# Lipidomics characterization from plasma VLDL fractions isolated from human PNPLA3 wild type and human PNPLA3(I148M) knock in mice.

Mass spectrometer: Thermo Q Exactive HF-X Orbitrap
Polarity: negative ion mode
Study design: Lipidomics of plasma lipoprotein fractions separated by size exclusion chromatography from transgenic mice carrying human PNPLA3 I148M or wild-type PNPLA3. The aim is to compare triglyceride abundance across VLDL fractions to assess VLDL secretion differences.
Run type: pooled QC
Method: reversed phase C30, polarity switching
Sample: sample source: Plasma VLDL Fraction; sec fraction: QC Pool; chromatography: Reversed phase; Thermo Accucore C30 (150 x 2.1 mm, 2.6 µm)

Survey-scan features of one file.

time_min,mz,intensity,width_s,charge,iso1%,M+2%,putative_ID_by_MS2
10.73,812.628,7.6e4,31,-,-,-,
10.74,823.625,8.9e4,20,-,-,-,
10.76,434.980,8.9e4,87,-,-,-,
10.77,538.861,2.4e5,72,-,-,-,
10.77,486.951,1.2e5,75,1,20,37,
10.78,472.936,1.8e5,80,-,-,-,
10.79,709.647,1.7e5,28,1,48,14,
10.79,556.870,1.0e5,34,-,-,-,
10.79,534.867,7.9e4,34,-,-,-,
10.79,422.936,6.9e4,44,1,19,-,
10.80,729.616,9.1e5,37,1,49,14,
10.80,552.877,2.7e5,72,1,19,-,
10.80,550.880,2.2e5,70,-,-,-,
10.80,500.906,1.6e5,76,-,-,-,
10.80,506.871,8.8e4,30,-,-,-,
10.80,508.868,7.2e4,32,-,-,-,
10.81,482.957,2.3e5,80,-,-,-,
10.81,470.939,3.4e5,89,-,-,-,
10.81,466.944,1.6e5,91,-,-,-,
10.81,474.933,6.6e4,65,-,-,-,
10.82,504.900,4.4e5,86,-,-,-,
10.82,570.825,6.1e4,29,-,-,-,
10.83,424.933,7.2e4,71,-,-,-,
10.84,540.858,1.9e5,77,-,-,-,
10.84,458.894,1.4e5,72,1,17,-,
10.84,480.960,1.1e5,74,-,-,-,
10.84,542.854,9.5e4,69,-,-,-,
10.85,516.918,3.2e5,74,-,-,-,
10.85,436.978,7.5e4,77,-,-,-,
10.87,548.883,8.0e4,53,-,-,-,
10.87,505.903,7.0e4,73,-,-,-,
10.88,554.873,2.1e5,58,-,-,-,
10.88,586.838,1.1e5,36,-,-,-,
10.88,456.897,1.3e5,75,-,-,-,
10.88,472.910,8.5e4,55,1,19,-,
10.88,574.819,6.5e4,32,-,-,-,
10.89,572.822,7.2e4,34,-,-,-,
10.89,359.084,6.7e4,18,-,-,-,
10.90,297.047,3.1e5,18,-,-,-,
10.91,850.561,1.7e6,21,-,-,-,C47H81NO10P-
10.91,782.638,7.4e5,24,1,50,14,
10.93,851.564,8.6e5,22,1,33,-,
10.93,918.548,9.4e4,19,-,-,-,C48H82NNaO12P-
10.94,241.056,2.0e5,18,-,-,-,
10.94,225.025,1.6e5,18,-,-,-,
10.95,285.065,6.1e4,18,-,-,-,
10.95,240.058,2.5e5,18,1,11,-,
10.96,239.059,1.9e6,18,-,-,-,
10.96,224.027,2.1e5,18,1,10,8,
10.96,209.067,1.1e5,16,-,-,-,
10.97,211.046,7.7e4,17,-,-,-,
10.99,314.078,3.3e5,17,-,-,-,
10.99,490.858,1.0e5,37,-,-,-,
10.99,877.580,9.7e4,22,-,-,-,
10.99,470.913,7.7e4,32,-,-,-,
10.99,532.931,6.6e4,35,-,-,-,
10.99,313.079,1.5e6,18,-,-,-,
10.99,315.075,2.0e5,18,-,-,-,
11.00,223.028,1.5e6,18,1,1,-,
11.02,460.891,9.4e4,56,-,-,-,
11.03,506.897,2.8e5,90,-,-,-,
11.03,876.577,1.9e5,21,-,-,-,C48H82NO8P [M+HCOO]-
11.06,468.942,3.3e5,93,-,-,-,
11.07,514.921,1.3e5,34,-,-,-,
11.07,492.855,1.2e5,35,-,-,-,
11.07,588.835,9.2e4,32,-,-,-,
11.07,502.903,3.9e5,85,1,17,-,
11.07,518.915,3.6e5,79,-,-,-,
11.07,504.875,7.6e4,32,-,-,-,
11.08,508.893,1.2e5,73,-,-,-,
11.09,536.864,2.0e5,72,-,-,-,
11.10,494.853,9.2e4,30,-,-,-,
11.11,484.954,2.2e5,79,-,-,-,
11.11,763.511,6.8e4,17,-,-,-,
11.12,522.909,1.0e5,54,-,-,-,
11.13,762.509,1.5e5,18,-,-,-,PE 38:6; C43H74NO8P [M-H]-
11.13,584.841,7.9e4,32,-,-,-,
11.13,517.922,6.1e4,39,-,-,-,
11.14,519.918,6.9e4,67,-,-,-,
11.14,530.934,6.4e4,30,-,-,-,
11.29,826.561,2.5e6,20,1,51,-,
11.29,885.550,7.5e5,19,1,53,17,
11.31,894.548,1.1e5,21,1,57,-,
11.35,736.586,6.9e4,44,-,-,-,
11.36,763.604,9.7e4,43,-,-,-,
11.36,742.632,8.8e4,43,-,-,-,
11.37,852.576,4.5e5,21,-,-,-,C47H83NO10P-
11.38,854.583,7.1e4,19,-,-,-,
11.40,859.588,2.3e5,43,1,63,-,
11.41,853.580,2.5e5,20,-,-,-,
11.41,839.619,1.1e5,41,-,-,-,
11.42,762.601,2.0e5,43,-,-,-,
11.42,231.931,1.2e5,54,-,-,-,
11.43,473.283,1.4e5,46,-,-,-,
11.44,455.411,1.2e5,62,1,33,-,
11.44,840.622,6.3e4,42,-,-,-,
11.45,735.582,1.4e5,46,-,-,-,
11.45,715.613,8.0e4,30,1,46,-,
11.49,487.437,9.1e4,172,1,38,-,
11.49,279.087,6.0e4,51,-,-,-,
11.50,299.026,8.9e4,81,-,-,-,
11.53,218.963,8.9e4,68,-,-,-,
11.54,870.548,2.0e5,21,-,-,-,
11.54,938.535,6.4e4,20,-,-,-,
11.55,802.561,4.9e6,21,1,48,14,
11.58,871.552,1.1e5,22,-,-,-,
11.59,828.574,5.1e5,56,-,-,-,
11.59,805.570,1.5e5,22,-,-,-,
11.59,830.583,8.4e4,37,-,-,-,
11.68,829.580,2.5e5,42,-,-,-,
11.71,208.072,6.9e4,107,-,-,-,
11.89,746.514,8.4e4,19,-,-,-,
11.94,797.605,4.7e6,22,1,47,13,
11.94,796.599,3.2e5,20,-,-,-,
11.95,314.078,1.9e5,17,-,-,-,
11.95,285.065,7.8e4,17,-,-,-,
11.95,933.580,6.9e4,20,-,-,-,
11.95,223.028,1.8e6,17,-,-,-,
11.95,211.046,6.4e4,17,-,-,-,
11.96,865.592,2.1e5,22,1,49,-,
11.97,239.060,2.5e6,17,-,-,-,
11.97,225.025,1.9e5,16,-,-,-,
11.98,313.079,8.5e5,17,-,-,-,
11.98,240.058,3.2e5,17,1,14,-,
11.98,297.047,1.9e5,19,-,-,-,
11.98,315.075,1.2e5,17,-,-,-,
12.00,241.056,2.6e5,16,-,-,-,
12.03,224.027,2.4e5,16,-,-,-,
12.04,854.592,6.1e4,21,-,-,-,
12.07,209.067,6.3e4,17,-,-,-,
12.07,709.552,2.5e5,19,1,50,-,
12.32,584.917,9.3e4,51,-,-,-,
12.34,666.854,9.0e4,216,-,-,-,
12.34,664.858,7.4e4,55,1,34,-,
12.35,652.839,8.4e4,55,-,-,-,
12.36,618.878,1.3e5,62,-,-,-,
12.36,582.920,9.9e4,48,-,-,-,
12.37,632.893,1.2e5,216,-,-,-,
12.37,596.935,7.4e4,51,1,30,-,
12.38,634.890,7.7e4,53,-,-,-,
12.41,630.896,9.2e4,243,-,-,-,
12.41,650.842,6.4e4,51,-,-,-,
12.42,668.852,6.7e4,243,-,-,-,
12.43,816.577,7.0e4,24,-,-,-,
12.45,598.932,7.0e4,52,-,-,-,
12.47,616.881,1.2e5,54,1,29,-,
12.49,620.875,8.9e4,53,-,-,-,
12.50,654.836,6.1e4,54,-,-,-,
12.65,880.599,1.1e5,23,-,-,-,
12.67,779.564,7.9e4,23,-,-,-,
12.70,878.592,6.0e5,21,1,57,-,C48H84NO8P [M+HCOO]-
12.73,778.561,1.7e5,23,-,-,-,
12.80,804.577,1.9e6,23,1,49,-,
12.80,860.591,8.8e4,39,-,-,-,
12.80,790.540,7.9e4,16,-,-,-,PE 40:6; C45H78NO8P [M-H]-
12.84,806.583,2.7e5,22,-,-,-,
12.87,872.564,1.2e5,22,-,-,-,
12.93,248.961,6.8e4,59,-,-,-,
13.06,314.078,1.8e5,18,-,-,-,
13.06,315.075,1.3e5,18,-,-,-,
13.10,854.592,1.6e6,23,1,53,18,C47H85NO10P-
13.10,240.058,2.5e5,17,-,-,-,
13.10,248.961,6.5e4,8,-,-,-,
13.10,225.025,1.2e5,18,-,-,-,
13.13,239.059,1.9e6,18,-,-,-,
13.13,223.028,1.2e6,18,-,-,-,
13.13,313.079,9.3e5,18,-,-,-,
13.13,241.056,2.0e5,18,-,-,-,
13.13,297.047,1.8e5,20,-,-,-,
13.13,224.027,1.8e5,17,1,10,-,
13.13,922.580,1.0e5,22,-,-,-,C48H86NNaO12P-
13.13,285.065,6.9e4,18,-,-,-,
13.15,767.543,7.0e4,18,1,32,-,
13.21,766.540,1.4e5,19,-,-,-,
13.27,248.961,6.1e4,4,-,-,-,
13.28,832.599,3.1e5,25,1,22,-,
13.34,860.590,8.3e4,41,-,-,-,
13.34,248.961,6.4e4,2,-,-,-,
13.35,830.593,2.1e6,24,1,52,-,C44H84NO8P [M+HCOO]-
13.35,898.580,1.4e5,24,-,-,-,C46H86NNaO12P-
13.37,899.583,7.7e4,22,-,-,-,
13.39,248.961,6.2e4,3,-,-,-,
13.44,551.428,6.4e4,44,-,-,-,
13.54,248.973,8.5e6,16,-,-,-,
13.55,774.545,8.8e4,19,1,56,-,C45H77NO7P-
13.56,249.977,2.0e5,16,-,-,-,
13.81,856.608,2.1e5,24,1,53,-,C46H86NO8P [M+HCOO]-
13.91,776.560,7.8e4,20,1,61,-,
13.99,239.060,8.2e5,17,-,-,-,
13.99,313.079,6.7e5,16,-,-,-,
13.99,223.028,5.4e5,17,-,-,-,
13.99,297.047,1.3e5,18,-,-,-,
13.99,240.058,1.1e5,17,1,14,-,
13.99,315.075,9.5e4,16,-,-,-,
14.01,314.078,1.4e5,16,-,-,-,
14.03,224.027,7.4e4,16,-,-,-,
14.06,241.056,8.8e4,16,-,-,-,
14.28,844.600,7.6e4,33,1,44,-,
14.56,248.973,6.5e6,16,1,2,-,
14.56,505.440,8.1e4,87,-,-,-,
14.58,832.608,3.0e5,25,1,52,-,
14.58,855.660,1.2e5,25,1,56,18,SM 42:3;O2; C47H91N2O6P [M+HCOO]-
14.68,515.468,1.6e5,756,-,-,-,
14.72,609.559,8.5e4,19,-,-,-,
14.80,241.056,7.9e4,17,-,-,-,
14.85,313.079,5.0e5,17,-,-,-,
14.85,224.027,6.9e4,16,-,-,-,
14.86,223.028,4.7e5,18,-,-,-,
14.86,315.075,7.0e4,16,-,-,-,
14.87,239.060,7.5e5,17,-,-,-,
14.87,240.058,9.9e4,16,-,-,-,
14.88,314.078,1.1e5,17,-,-,-,
15.42,481.463,4.9e5,723,-,-,-,C31H61O3-
15.61,224.027,8.2e4,14,-,-,-,
15.61,240.058,1.3e5,14,-,-,-,
15.62,241.056,1.0e5,15,-,-,-,
15.65,314.078,9.4e4,16,-,-,-,
15.66,239.060,9.3e5,15,-,-,-,
15.67,223.028,5.6e5,15,-,-,-,
15.67,313.079,4.4e5,15,-,-,-,
15.68,315.075,6.5e4,14,-,-,-,
15.71,248.973,6.4e6,30,1,2,-,
15.78,857.676,5.5e5,23,-,-,-,SM 42:2;O2; C47H93N2O6P [M+HCOO]-
15.80,714.624,9.6e4,18,-,-,-,
15.80,858.679,2.9e5,23,1,31,-,
15.86,713.621,2.0e5,19,-,-,-,
15.90,590.483,7.7e4,125,-,-,-,
16.03,832.664,1.3e5,24,-,-,-,
16.04,535.433,8.4e4,452,1,42,-,
16.05,831.661,2.6e5,24,-,-,-,
16.20,224.027,6.1e4,14,-,-,-,
16.20,223.028,4.9e5,15,-,-,-,
16.20,314.078,9.3e4,13,-,-,-,
16.21,239.060,8.0e5,14,-,-,-,
16.21,313.079,4.0e5,14,-,-,-,
16.21,240.058,1.0e5,14,-,-,-,
16.21,241.056,8.9e4,14,-,-,-,
16.21,315.075,6.1e4,13,-,-,-,
16.30,495.479,4.2e5,354,-,-,-,C32H63O3-
16.36,496.482,1.5e5,336,-,-,-,
16.44,543.500,2.2e5,159,1,41,-,
16.66,297.047,1.1e5,27,-,-,-,
16.67,314.078,8.7e4,14,-,-,-,
16.68,239.060,6.3e5,13,-,-,-,
16.68,313.079,4.2e5,13,-,-,-,
16.68,223.028,4.0e5,14,-,-,-,
16.68,240.058,8.6e4,13,-,-,-,
16.68,224.027,6.3e4,13,-,-,-,
16.71,241.056,6.5e4,13,-,-,-,
16.71,315.075,6.4e4,12,-,-,-,
16.75,845.676,8.6e4,23,1,53,-,SM 41:1;O2; C46H93N2O6P [M+HCOO]-
16.78,226.966,9.7e4,310,-,-,-,
16.78,692.620,8.0e4,14,-,-,-,
16.82,257.968,6.6e4,333,-,-,-,
16.85,500.439,8.6e4,109,-,-,-,
16.86,541.485,7.3e4,230,-,-,-,
16.95,509.494,5.8e5,175,-,-,-,
17.00,666.605,8.2e4,11,1,52,-,
17.03,510.497,2.2e5,171,-,-,-,
17.06,248.973,7.7e6,14,1,2,-,
17.11,314.078,8.0e4,11,-,-,-,
17.11,240.058,7.8e4,12,-,-,-,
17.11,313.079,3.3e5,13,-,-,-,
17.12,241.056,6.3e4,12,-,-,-,
17.17,242.943,2.4e5,423,-,-,-,
17.25,513.452,8.7e4,153,-,-,-,
17.26,687.469,7.7e4,20,-,-,-,
17.29,563.464,1.3e5,194,1,48,-,
17.29,528.471,1.2e5,26,-,-,-,
17.29,485.420,7.7e4,106,-,-,-,
17.29,611.562,6.2e4,25,-,-,-,
17.29,499.436,2.1e5,233,-,-,-,
17.32,592.451,1.2e5,95,-,-,-,
17.36,859.691,1.7e5,24,1,55,-,SM 42:1;O2; C47H95N2O6P [M+HCOO]-
17.43,240.058,6.6e4,14,-,-,-,
17.43,591.449,2.7e5,113,-,-,-,
17.45,524.513,1.8e5,132,1,22,-,
17.50,523.510,4.4e5,166,-,-,-,C34H67O3-
17.57,571.531,2.6e5,145,-,-,-,
17.60,483.442,1.5e5,600,-,-,-,
17.61,265.148,1.0e5,718,-,-,-,
17.61,569.516,7.5e4,114,-,-,-,
17.68,572.535,1.2e5,130,-,-,-,
17.87,537.526,4.9e5,159,-,-,-,
17.95,694.636,1.1e5,13,-,-,-,
17.97,695.639,6.5e4,14,-,-,-,
17.98,538.529,2.0e5,129,1,25,-,
18.11,527.468,2.8e5,202,-,-,-,
18.11,556.504,8.0e4,20,-,-,-,
18.22,621.483,7.3e4,80,1,31,-,
18.29,551.541,3.7e5,150,-,-,-,C36H71O3-
18.29,619.480,4.5e5,105,-,-,-,
18.35,430.009,6.1e4,449,-,-,-,
18.36,601.524,1.1e5,78,-,-,-,
18.38,511.474,1.1e5,381,-,-,-,
18.40,618.513,7.5e4,98,-,-,-,
18.40,555.501,1.8e5,209,-,-,-,
18.40,591.495,1.1e5,198,-,-,-,
18.41,583.512,9.6e4,70,-,-,-,
18.43,620.483,2.0e5,103,-,-,-,
18.51,599.563,2.7e5,140,-,-,-,
18.58,552.545,1.5e5,122,-,-,-,
18.71,299.026,1.0e5,166,-,-,-,
18.71,693.499,8.1e4,68,1,61,-,
18.71,597.549,7.6e4,96,-,-,-,
18.71,373.045,6.3e4,163,1,36,-,
18.72,600.566,1.2e5,107,-,-,-,
18.79,565.557,3.8e5,144,-,-,-,
18.80,619.525,9.1e4,148,-,-,-,
18.95,625.579,6.3e4,94,-,-,-,
18.97,630.558,6.1e4,86,-,-,-,
18.98,715.500,6.2e4,12,1,48,-,
19.00,655.572,8.4e4,129,-,-,-,
19.01,859.588,1.5e5,197,-,-,-,
19.02,566.560,1.6e5,132,-,-,-,
19.10,627.594,2.4e5,127,1,45,15,
19.14,539.505,8.9e4,339,-,-,-,
19.18,594.592,1.3e5,122,-,-,-,
19.20,647.511,3.2e5,102,1,48,-,
19.22,579.573,2.7e5,154,-,-,-,
19.23,583.532,1.1e5,43,-,-,-,
19.31,580.576,1.2e5,141,-,-,-,
19.42,629.556,1.2e5,105,-,-,-,
19.42,647.558,6.9e4,118,-,-,-,
19.47,683.603,6.7e4,94,-,-,-,
19.58,676.545,1.2e5,83,-,-,-,
19.64,860.591,9.7e4,172,-,-,-,
19.67,655.625,1.9e5,136,-,-,-,
19.73,593.588,3.0e5,141,-,-,-,
19.74,675.543,2.2e5,88,-,-,-,
19.81,703.574,1.5e5,88,-,-,-,
19.88,608.607,9.6e4,136,-,-,-,
19.89,248.973,6.9e6,16,-,-,-,
19.92,249.977,1.5e5,16,-,-,-,
19.95,232.925,6.4e4,90,-,-,-,
19.99,607.604,2.0e5,152,-,-,-,
20.00,656.629,9.2e4,114,-,-,-,
20.01,657.587,1.2e5,125,1,48,-,
20.17,553.502,1.0e5,528,-,-,-,
20.17,704.577,8.7e4,75,-,-,-,
20.47,621.620,2.2e5,157,1,48,11,
20.48,636.639,7.7e4,107,-,-,-,
20.55,683.657,1.6e5,124,-,-,-,
20.57,551.429,6.6e4,32,1,38,-,
20.61,685.618,1.0e5,113,-,-,-,
20.64,684.660,8.0e4,102,-,-,-,
20.65,635.635,1.6e5,123,-,-,-,
20.69,667.604,7.1e4,68,-,-,-,
20.70,609.564,6.5e4,125,-,-,-,
20.71,711.688,1.4e5,110,-,-,-,
20.74,731.606,1.1e5,71,-,-,-,
20.83,248.973,7.9e6,21,1,2,-,
20.86,525.471,1.2e5,560,-,-,-,
20.87,497.440,9.0e4,557,-,-,-,
20.91,650.654,9.4e4,107,-,-,-,
20.93,346.997,2.4e5,134,-,-,-,
20.94,559.440,1.1e5,456,-,-,-,
20.94,378.919,7.6e4,123,-,-,-,
20.95,279.010,1.9e5,189,-,-,-,
20.97,677.682,1.5e5,92,-,-,-,
20.97,732.608,6.5e4,50,1,53,-,
20.97,649.651,1.8e5,127,-,-,-,
21.01,663.667,1.4e5,100,-,-,-,
21.01,531.409,9.9e4,277,-,-,-,
21.10,695.636,7.3e4,51,-,-,-,
21.17,713.649,9.5e4,101,-,-,-,
21.19,581.534,7.8e4,508,-,-,-,
21.22,664.670,6.6e4,106,-,-,-,
21.25,759.637,9.4e4,68,-,-,-,
21.26,691.698,1.0e5,101,-,-,-,
21.27,712.692,8.4e4,84,-,-,-,
21.30,516.472,6.4e4,573,-,-,-,
21.36,740.723,6.3e4,91,-,-,-,
21.40,678.686,7.5e4,89,-,-,-,
21.44,769.712,8.7e4,87,-,-,-,
21.56,763.604,1.6e5,45,-,-,-,
21.57,767.751,9.0e4,100,-,-,-,
21.58,741.681,9.0e4,106,-,-,-,
21.62,739.720,1.2e5,89,-,-,-,
21.64,238.932,1.0e5,95,-,-,-,
21.65,243.953,1.2e5,196,-,-,-,
21.67,705.713,1.1e5,96,-,-,-,
21.68,339.200,1.7e5,629,-,-,-,
21.69,306.106,1.3e5,322,-,-,-,
21.75,321.944,7.1e4,54,-,-,-,
21.76,263.985,3.8e5,250,-,-,-,
21.76,379.156,1.3e5,356,-,-,-,
21.76,719.729,7.0e4,94,1,57,-,
21.76,279.087,1.5e5,335,-,-,-,
21.77,567.537,6.4e4,320,-,-,-,
21.78,212.987,4.3e5,44,-,-,-,
21.78,265.071,9.0e4,116,-,-,-,
21.83,795.782,6.9e4,100,-,-,-,
21.84,787.668,6.6e4,68,-,-,-,
22.01,797.744,6.9e4,79,-,-,-,
22.07,236.953,8.0e4,140,-,-,-,
22.09,297.153,4.2e5,569,-,-,-,
22.18,733.745,8.3e4,102,-,-,-,
22.19,311.169,8.6e5,598,-,-,-,
22.27,249.977,1.7e5,23,-,-,-,
